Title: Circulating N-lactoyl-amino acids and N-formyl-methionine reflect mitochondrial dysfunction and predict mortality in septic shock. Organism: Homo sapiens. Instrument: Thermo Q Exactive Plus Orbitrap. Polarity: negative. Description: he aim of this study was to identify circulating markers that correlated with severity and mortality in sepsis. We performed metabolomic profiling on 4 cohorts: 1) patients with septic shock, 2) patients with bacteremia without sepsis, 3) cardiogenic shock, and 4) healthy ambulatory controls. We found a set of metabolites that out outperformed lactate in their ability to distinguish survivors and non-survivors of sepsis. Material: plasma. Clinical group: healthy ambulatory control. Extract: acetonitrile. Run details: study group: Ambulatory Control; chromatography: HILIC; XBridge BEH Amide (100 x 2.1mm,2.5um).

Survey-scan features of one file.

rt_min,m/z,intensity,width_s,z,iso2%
1.79,129.006,1.3e5,8,-,-
1.79,191.056,1.1e5,11,-,-
1.79,214.033,6.6e4,11,-,-
1.79,869.674,6.4e4,8,1,-
1.79,466.293,4.3e4,5,-,-
1.79,124.028,3.5e4,11,-,-
1.79,649.392,3.3e4,6,-,-
1.79,143.021,3.1e4,29,-,-
1.81,129.092,6.4e5,9,-,-
1.81,180.055,1.7e5,14,-,-
1.81,128.072,6.4e4,15,-,-
1.81,281.101,5.1e4,5,-,-
1.81,843.659,4.3e4,7,-,-
1.81,871.690,3.8e4,36,-,-
1.81,162.940,3.3e4,6,-,-
1.81,120.038,3.1e4,23,-,-
1.81,742.549,3.0e4,8,-,-
1.81,225.796,2.8e4,6,-,-
1.83,117.030,8.1e5,11,-,-
1.83,134.895,6.2e5,8,-,-
1.83,394.056,2.3e5,10,1,-
1.83,885.550,2.1e5,5,1,-
1.83,136.892,1.9e5,7,-,-
1.83,153.019,1.4e5,16,-,-
1.83,498.290,8.9e4,14,-,-
1.83,172.088,8.8e4,16,-,-
1.83,169.018,4.8e4,13,-,-
1.83,110.025,4.2e4,23,-,-
1.83,734.554,4.1e4,6,-,-
1.83,122.035,4.0e4,15,-,-
1.83,156.103,3.9e4,13,-,-
1.83,295.807,3.8e4,90,-,-
1.83,166.015,3.1e4,14,-,-
1.83,190.051,3.0e4,14,-,-
1.85,526.315,4.7e5,7,1,-
1.85,171.103,1.8e5,26,-,-
1.85,149.061,1.4e5,16,-,-
1.85,200.093,1.0e5,23,-,-
1.85,509.301,8.5e4,6,-,-
1.85,135.895,7.0e4,7,-,-
1.85,222.114,6.6e4,13,-,-
1.85,169.834,6.6e4,8,-,-
1.85,474.262,6.4e4,8,-,-
1.85,154.051,5.3e4,11,-,-
1.85,191.071,3.9e4,13,-,-
1.85,152.072,3.6e4,10,-,-
1.85,167.046,2.9e4,7,-,-
1.87,115.035,6.8e4,4,-,-
1.87,861.550,6.0e4,6,-,-
1.87,133.992,5.5e4,10,-,-
1.87,167.837,5.4e4,8,-,-
1.87,101.981,5.0e4,10,-,-
1.87,439.374,4.0e4,11,-,-
1.87,152.012,3.5e4,10,-,-
1.87,169.048,3.5e4,7,-,-
1.89,213.044,3.6e5,10,-,-
1.89,274.079,1.5e5,11,-,-
1.89,164.035,1.1e5,13,-,-
1.89,133.051,7.3e4,11,-,-
1.89,367.037,6.3e4,11,-,-
1.89,175.985,5.1e4,12,-,-
1.89,78.986,4.6e4,8,-,-
1.89,123.056,4.6e4,69,-,-
1.89,236.971,3.9e4,93,-,-
1.89,311.104,3.1e4,10,-,-
1.91,222.992,2.3e5,12,-,-
1.91,331.061,1.2e5,12,-,-
1.91,216.078,1.2e5,17,-,-
1.91,115.036,9.9e4,8,-,-
1.91,199.018,6.3e4,11,-,-
1.91,213.017,5.7e4,10,-,-
1.91,627.350,5.1e4,25,-,-
1.91,166.984,4.6e4,13,-,-
1.91,197.118,3.8e4,13,-,-
1.91,202.996,3.4e4,10,-,-
1.91,244.932,3.3e4,21,-,-
1.91,203.129,2.9e4,19,-,-
1.93,188.072,6.8e5,17,1,-
1.93,171.056,1.5e5,27,-,-
1.93,183.066,9.7e4,19,-,-
1.93,83.036,5.5e4,8,-,-
1.93,157.102,5.1e4,29,-,-
1.93,538.352,4.9e4,17,-,-
1.93,268.998,4.6e4,11,-,-
1.93,213.186,3.2e4,18,-,-
1.93,104.026,3.0e4,58,-,-
1.95,116.929,3.8e5,16,-,-
1.95,172.958,1.3e5,14,-,-
1.95,197.043,1.3e5,14,-,-
1.95,191.035,6.3e4,10,-,-
1.95,175.113,4.9e4,22,-,-
1.95,175.025,4.4e4,10,-,-
1.95,117.929,4.2e4,17,-,-
1.95,155.033,4.0e4,14,-,-
1.95,251.056,3.9e4,6,-,-
1.95,158.082,3.4e4,10,-,-
1.97,451.307,3.7e5,24,1,-
1.97,145.087,1.8e5,38,-,-
1.97,584.357,1.5e5,14,-,-
1.97,186.077,1.1e5,18,-,-
1.97,434.291,1.0e5,23,1,-
1.97,121.041,5.8e4,11,-,-
1.97,187.098,5.2e4,18,-,-
1.97,329.114,5.0e4,12,-,-
1.97,487.328,4.4e4,20,-,-
1.97,94.995,3.6e4,11,-,-
1.97,638.404,3.3e4,10,-,-
1.97,197.093,3.3e4,17,-,-
1.97,176.984,3.1e4,11,-,-
1.97,196.994,3.0e4,10,-,-
1.97,95.980,3.0e4,11,-,-
1.97,144.067,2.9e4,7,-,-
1.99,87.045,4.6e5,18,-,-
1.99,242.176,2.1e5,18,1,-
1.99,392.289,1.5e5,23,-,-
1.99,582.341,1.0e5,14,-,-
1.99,227.129,9.5e4,8,-,-
1.99,610.373,8.8e4,14,1,-
1.99,353.161,7.8e4,30,-,-
1.99,200.129,6.7e4,26,-,-
1.99,96.970,6.3e4,14,-,-
1.99,464.315,6.3e4,13,-,-
1.99,136.991,4.9e4,16,-,-
1.99,462.299,4.6e4,28,-,-
1.99,604.328,3.6e4,11,-,-
1.99,171.066,3.6e4,14,-,-
1.99,385.209,3.5e4,8,-,-
1.99,634.374,3.2e4,11,-,-
1.99,475.328,3.0e4,7,-,-
1.99,100.986,3.0e4,10,-,-
2.01,179.035,1.3e5,18,-,-
2.01,347.150,8.0e4,28,-,-
2.01,127.076,8.0e4,18,-,-
2.01,125.036,7.2e4,14,-,-
2.01,215.092,4.7e4,12,-,-
2.01,142.981,4.2e4,7,-,-
2.01,217.145,3.2e4,8,-,-
2.01,139.004,3.2e4,13,-,-
2.03,173.045,7.2e5,11,1,-
2.03,159.103,6.5e5,26,1,-
2.03,393.156,1.5e5,24,1,-
2.03,361.166,1.4e5,31,1,-
2.03,237.098,1.3e5,11,-,-
2.03,93.035,1.2e5,11,-,-
2.03,167.071,1.0e5,18,-,-
2.03,147.045,9.9e4,19,-,-
2.03,429.234,6.8e4,13,-,-
2.03,145.041,6.0e4,37,-,-
2.03,163.051,5.8e4,11,-,-
2.03,111.045,5.5e4,13,-,-
2.03,142.087,5.3e4,18,-,-
2.03,177.077,5.2e4,10,-,-
2.03,132.997,4.1e4,13,-,-
2.03,211.061,3.6e4,43,-,-
2.03,517.287,3.5e4,13,-,-
2.03,102.038,3.2e4,87,-,-
2.03,350.151,3.1e4,26,-,-
2.03,241.119,2.9e4,8,-,-
2.05,391.286,5.5e5,24,-,-
2.05,114.936,3.2e5,20,-,-
2.05,291.010,8.2e4,17,-,-
2.05,219.051,7.0e4,8,-,-
2.05,473.261,5.3e4,13,-,-
2.05,216.051,5.2e4,10,-,-
2.05,289.093,4.2e4,7,-,-
2.05,194.013,4.2e4,22,-,-
2.07,233.067,4.9e5,11,1,-
2.07,169.850,4.3e5,19,-,-
2.07,224.763,2.5e5,18,-,-
2.07,252.972,1.8e5,8,-,-
2.07,171.848,1.4e5,19,-,-
2.07,293.008,6.8e4,18,-,-
2.07,601.335,4.7e4,21,-,-
2.07,887.559,3.4e4,6,-,-
2.07,415.054,3.2e4,13,-,-
2.07,118.911,3.0e4,14,-,-
2.09,463.080,1.7e5,11,1,-
2.09,254.970,1.7e5,8,-,-
2.09,71.014,1.7e5,18,-,-
2.09,250.766,1.4e5,17,-,-
2.09,433.087,1.1e5,13,-,-
2.09,435.085,1.0e5,13,-,-
2.09,246.770,9.1e4,16,-,-
2.09,331.130,8.6e4,16,-,-
2.09,226.761,7.1e4,17,-,-
2.09,255.965,6.0e4,13,-,-
2.09,331.655,5.8e4,7,-,-
2.09,329.657,4.8e4,8,-,-
2.09,417.053,4.1e4,12,-,-
2.09,286.740,3.0e4,11,-,-
2.11,216.898,5.3e4,11,-,-
2.11,605.366,4.7e4,28,-,-
2.11,189.982,4.6e4,18,-,-
2.11,207.899,4.5e4,8,-,-
2.11,200.797,3.5e4,7,-,-
2.13,115.004,6.4e5,12,1,-
2.13,207.066,4.2e5,20,1,-
2.13,160.843,3.2e5,11,-,-
2.13,184.823,3.0e5,12,-,-
2.13,180.827,3.0e5,12,-,-
